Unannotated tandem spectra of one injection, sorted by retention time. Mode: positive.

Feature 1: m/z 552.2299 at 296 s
strong (>30%): 395.2262 413.2373 431.2477 493.1934 511.2037
medium (5-30%): 393.2166 396.2303 411.2183 412.2291 414.2436 415.2408 429.2340 432.2557 494.1967 495.1913 509.1931 512.2090 527.1960

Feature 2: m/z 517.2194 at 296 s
strong (>30%): 142.9387
medium (5-30%): 162.1131 357.2824 379.2548 397.2683 419.2599
weak (<5%): 95.0870 515.3006

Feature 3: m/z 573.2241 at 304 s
strong (>30%): 448.1388 449.1422
medium (5-30%): 166.0865 283.0598 450.1466
weak (<5%): 148.0757 164.9212 167.0884 180.0990 284.0601 413.2334 490.0086 493.1871 529.2113

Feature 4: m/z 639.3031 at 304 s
strong (>30%): 301.1552
medium (5-30%): 302.1606 413.1743 429.1667 431.1841 432.1792 602.0283 639.3021
weak (<5%): 206.0806 273.1702 275.1431 289.1483 329.1477 411.1826 428.1735 455.9854 503.2689 603.2805

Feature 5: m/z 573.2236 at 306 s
strong (>30%): 448.1388 449.1425
medium (5-30%): 136.0753 164.9170 166.0861 215.1763 227.1412 283.0615 284.0667 337.2467 450.1403 518.3260 538.2564 571.2678

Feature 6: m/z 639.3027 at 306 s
strong (>30%): 301.1555
medium (5-30%): 302.1577 431.1794 432.1878 538.2535 602.0247
weak (<5%): 124.0753 166.0862 169.0532 271.1460 288.1465 303.1617 329.1535 413.1767 429.1691 502.2186 621.2953 639.2970

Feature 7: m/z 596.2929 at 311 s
strong (>30%): 594.2766 596.2909
medium (5-30%): 560.3373 578.2672
weak (<5%): 299.1377

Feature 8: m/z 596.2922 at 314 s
strong (>30%): 596.2925
medium (5-30%): 147.1202 188.0725 540.2804 578.2834 579.2938 594.2747
weak (<5%): 544.3552

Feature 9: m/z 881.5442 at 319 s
strong (>30%): 355.2638 357.2787 373.2745
medium (5-30%): 339.2686 356.2669 358.2818 374.2778
weak (<5%): 245.1538 337.2522 359.2867 375.2844 391.2850

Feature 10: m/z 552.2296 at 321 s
strong (>30%): 395.2270 413.2364 431.2462 493.1935 511.2038 529.2138
medium (5-30%): 357.2777 396.2285 414.2387 432.2505 494.1975 495.1868 512.2071 513.2035 530.2169 531.2179 547.2245
weak (<5%): 415.2412

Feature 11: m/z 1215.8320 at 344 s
strong (>30%): 819.5098 820.5130 821.5236 822.5276
medium (5-30%): 435.2490 823.5334 824.5396 825.5263 826.5306
weak (<5%): 436.2534 827.5350 837.5114 838.5197

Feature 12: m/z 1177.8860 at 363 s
strong (>30%): 357.2798
medium (5-30%): 339.2694 358.2830 375.2901 376.2935 785.5931 786.5966
weak (<5%): 359.2861 393.3005 767.5828 768.5859 787.6001

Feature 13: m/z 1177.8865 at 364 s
strong (>30%): 357.2796 358.2828 375.2898
medium (5-30%): 339.2688 359.2860 376.2932 767.5822 785.5927 786.5961
weak (<5%): 340.2720 393.3005 768.5861 787.6003

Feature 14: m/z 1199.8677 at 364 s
strong (>30%): 415.2828
medium (5-30%): 413.2670 416.2863 433.2932 807.5750 808.5779
weak (<5%): 414.2703 417.2893 434.2968 809.5811

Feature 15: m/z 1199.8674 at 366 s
strong (>30%): 413.2670 415.2826
medium (5-30%): 414.2702 416.2863 433.2931 807.5741 808.5779
weak (<5%): 357.2800 417.2895 434.2969 809.5816

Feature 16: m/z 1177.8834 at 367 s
strong (>30%): 357.2794
medium (5-30%): 339.2659 355.2641 358.2830 373.2729 375.2885 785.5896 786.5954
weak (<5%): 340.2747 356.2690 359.2890 374.2776 376.2949 393.2989 783.5757 784.5767 787.5942

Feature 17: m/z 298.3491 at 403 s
strong (>30%): 298.3474
medium (5-30%): 158.1917 186.2208
weak (<5%): 109.1036 156.1760 159.1952 184.2055 187.2236

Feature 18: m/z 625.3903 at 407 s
strong (>30%): 622.0287
medium (5-30%): 477.9900 540.0066 623.0322
weak (<5%): 393.9702 455.9870 475.9939 541.0114 558.0190 625.3929

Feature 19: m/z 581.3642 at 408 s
strong (>30%): 581.3657
medium (5-30%): 558.0278

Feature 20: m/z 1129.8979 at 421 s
strong (>30%): 359.2943
medium (5-30%): 341.2851 360.2969
weak (<5%): 149.1327 163.1504 169.1234 191.1805 195.1384 223.1702 237.1836 245.2259 249.1821 323.2737 361.3004

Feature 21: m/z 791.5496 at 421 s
strong (>30%): 415.2529 433.2628 451.2735 452.2771 791.5491
medium (5-30%): 397.2388 416.2578 434.2695 453.2808
weak (<5%): 163.1459 359.2974 398.2415 469.2794

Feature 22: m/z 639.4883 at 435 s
strong (>30%): 339.2214 357.2319 375.2426
medium (5-30%): 321.2104 340.2254 358.2379 359.2485 376.2455 639.4851
weak (<5%): 283.2633 311.2894 343.2198 344.2177 361.2242

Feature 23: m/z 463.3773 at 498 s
strong (>30%): 165.0916
medium (5-30%): 83.0842 139.0737 149.0949 163.1148 166.0952 177.0918 191.1074 203.1090 203.1422 205.1237 219.1357 231.1433 247.1696 399.3283 427.3612 428.3629
weak (<5%): 175.1136

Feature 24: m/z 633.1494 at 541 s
strong (>30%): 633.1505
medium (5-30%): 223.0638 287.0083 355.0709 356.0719 357.0695
weak (<5%): 149.0439 224.0630 225.0580 268.9974 281.0525 283.0475 299.0601 300.0669 301.0582 343.0135 358.0678 361.0310

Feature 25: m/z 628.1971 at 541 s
strong (>30%): 223.0636 285.0103 299.0619 355.0695 356.0703
medium (5-30%): 224.0645 225.0421 266.9988 281.0521 297.0836 300.0611 301.0610 341.0151 357.0679 359.0291 371.1013 372.1029 429.0967

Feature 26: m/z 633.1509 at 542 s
strong (>30%): 633.1511
medium (5-30%): 223.0650 357.0671
weak (<5%): 224.0669 225.0560 266.9996 283.0462 285.0087 286.0098 287.0083 299.0641 301.0586 302.0589 355.0727 356.0697 358.0682 360.0288 431.0903

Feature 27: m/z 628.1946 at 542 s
strong (>30%): 223.0641 285.0106 299.0632 355.0704 356.0699
medium (5-30%): 224.0660 225.0430 266.9984 281.0515 286.0097 300.0608 341.0198 357.0689 359.0281 360.0300 371.1024 372.1021 429.0932

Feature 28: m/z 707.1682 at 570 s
strong (>30%): 707.1689
medium (5-30%): 356.0706 357.0716
weak (<5%): 225.0614 268.9974 281.0510 284.8115 287.0072 299.0653 300.0610 301.0559 355.0695 360.0341 361.0285 372.1080 373.0945 430.0885 431.0885

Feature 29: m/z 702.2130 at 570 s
strong (>30%): 223.0625 299.0623 355.0706 356.0720 359.0296
medium (5-30%): 225.0446 267.0004 281.0506 285.0092 297.0810 341.0199 357.0681 360.0292 371.1049 372.1040 429.0862 430.0918 431.0887

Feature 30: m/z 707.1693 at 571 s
strong (>30%): 707.1686
medium (5-30%): 355.0693 356.0720 357.0691
weak (<5%): 223.0622 225.0575 267.0010 281.0493 285.0126 287.0063 299.0670 300.0658 301.0623 358.0696 359.0254 360.0337 361.0274 431.0891

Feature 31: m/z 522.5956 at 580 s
strong (>30%): 522.5996
medium (5-30%): 298.3475

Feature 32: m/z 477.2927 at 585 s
strong (>30%): 253.0433 309.1067 365.1717
medium (5-30%): 147.1162 177.0123 184.8913 251.0520 271.0499 310.1079 327.1134 366.1776 421.2341 475.3106

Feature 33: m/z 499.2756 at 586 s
strong (>30%): 499.2739
medium (5-30%): 497.3752
weak (<5%): 184.8885

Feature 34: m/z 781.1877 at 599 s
strong (>30%): 781.1876
medium (5-30%): 223.0637 225.0435 299.0659 301.0624 355.0694 356.0699 357.0675 359.0319 361.0276 371.1024 373.0976
weak (<5%): 224.0639 285.0099 287.0098 300.0655 360.0299 372.0995

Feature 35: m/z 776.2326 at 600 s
strong (>30%): 223.0636 299.0628 355.0696 371.1011
medium (5-30%): 149.0438 225.0446 266.9991 281.0519 285.0104 300.0623 341.0175 356.0701 357.0686 359.0289 360.0287 372.1021 429.0896 430.0880

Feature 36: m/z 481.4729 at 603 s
strong (>30%): 226.2155 282.2807
medium (5-30%): 198.1873 225.2341 227.2217 243.2407 281.2971 283.2838 299.3049 300.3057 310.3083
weak (<5%): 190.8988 244.2363 254.2459

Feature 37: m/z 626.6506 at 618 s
strong (>30%): 623.0315 624.0334
medium (5-30%): 414.9780 478.9921 540.0086 541.0093 542.0099 559.0204 625.0395
weak (<5%): 355.0696 394.9675 413.9734 415.9759 477.0000 477.9904 479.9944 560.0359 622.0308

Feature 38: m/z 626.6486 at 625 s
strong (>30%): 623.0311 624.0333
medium (5-30%): 477.9881 541.0084 542.0129 622.0292 625.0375
weak (<5%): 190.8998 331.9576 359.0302 394.9790 413.9798 415.9697 456.9900 475.9990 476.9961 478.9925 540.0060

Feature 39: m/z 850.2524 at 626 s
strong (>30%): 355.0699 356.0710 371.1008
medium (5-30%): 223.0638 266.9984 281.0515 285.0097 297.0811 299.0632 300.0639 341.0191 357.0677 359.0293 372.1015 373.0956 429.0867 430.0880 445.1200

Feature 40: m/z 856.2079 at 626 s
strong (>30%): 355.0712 357.0693 856.2056
medium (5-30%): 223.0665 287.0057 299.0637 300.0631 301.0595 356.0708 358.0691 359.0272 360.0273 361.0266 371.1026 372.1052 373.0985 374.1006 431.0889

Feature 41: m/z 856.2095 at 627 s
strong (>30%): 355.0673 356.0732 357.0667 856.2088
medium (5-30%): 223.0623 225.0629 299.0667 301.0607 358.0674 359.0755 361.0261 371.1005 372.1045 373.0966 374.0946 430.0905 431.0884 432.0887

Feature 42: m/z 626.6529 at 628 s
strong (>30%): 623.0335 624.0339
medium (5-30%): 476.9982 477.9974 478.9910 479.9950 540.0082 541.0056 542.0125 559.0223
weak (<5%): 331.9542 351.9618 355.0700 393.9730 394.9690 416.9695 560.0274 625.0309

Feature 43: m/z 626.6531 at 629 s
strong (>30%): 623.0304 624.0358
medium (5-30%): 541.0106 542.0190 625.0349
weak (<5%): 190.8998 329.9534 355.0669 395.9796 415.9757 455.9858 476.0002 476.9970 477.9933 478.9887 559.0157 560.0295 622.0306

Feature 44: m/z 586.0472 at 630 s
strong (>30%): 558.0169 586.0461
medium (5-30%): 82.9442 393.9691 455.9785 475.9829 559.0155

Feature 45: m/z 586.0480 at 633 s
strong (>30%): 558.0156 586.0465
medium (5-30%): 80.9482 190.9002 327.3284 475.9937

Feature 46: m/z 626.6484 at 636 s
strong (>30%): 623.0327 624.0328
medium (5-30%): 476.9993 478.9942 540.0081 541.0102 542.0168 559.0218 560.0200 622.0294 625.0348
weak (<5%): 190.9019 331.9536 333.9476 393.9780 415.9715 456.9938 477.9849

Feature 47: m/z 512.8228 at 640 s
strong (>30%): 254.2488 282.2786
medium (5-30%): 226.2148 253.2679 255.2506 271.2726 281.2991 283.2813 299.3105 300.3101 310.3069 311.3144 318.7946 336.8067 381.7994
weak (<5%): 225.2307 408.7852 511.3169

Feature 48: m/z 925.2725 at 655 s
strong (>30%): 355.0706 356.0717 359.0289 371.1019
medium (5-30%): 223.0636 281.0533 285.0105 299.0630 341.0210 357.0675 360.0313 372.1014 373.0912 429.0904 430.0912 431.0852 445.1186 922.0100

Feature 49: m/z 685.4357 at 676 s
strong (>30%): 685.4354

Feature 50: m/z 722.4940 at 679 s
strong (>30%): 685.4357
medium (5-30%): 495.2716 607.3917 663.4515 686.4432
weak (<5%): 496.2675 551.3301 552.3300 608.3911 703.4525

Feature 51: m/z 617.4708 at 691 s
strong (>30%): 540.0052 559.5171
medium (5-30%): 331.9590 393.9740 413.9765 455.9824 475.9914 477.9910 558.0171 559.4646 560.5195 561.5205
weak (<5%): 351.9564 391.9820 415.9727 457.9886 495.9923 615.5752

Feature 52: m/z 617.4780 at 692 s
strong (>30%): 540.0101 559.5186 560.5202
medium (5-30%): 393.9734 455.9865 475.9850 477.9888 558.0190 561.5275 615.5764
weak (<5%): 186.9640 289.9421 331.9557 351.9606 413.9785 415.9699 457.9846 615.4361

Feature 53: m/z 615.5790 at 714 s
strong (>30%): 615.5811
weak (<5%): 226.9494

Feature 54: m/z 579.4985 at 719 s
strong (>30%): 579.4949
medium (5-30%): 135.0026 158.9658 216.9211 226.9532 576.4156
weak (<5%): 577.3950

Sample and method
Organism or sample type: Acinonyx jubatus
Mass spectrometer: maXis
Material: feces
Treatment: diet transition phase 3
Extract: 50% methanol
Method: C18 UHPLC, maXis Q-TOF, positive mode
Title: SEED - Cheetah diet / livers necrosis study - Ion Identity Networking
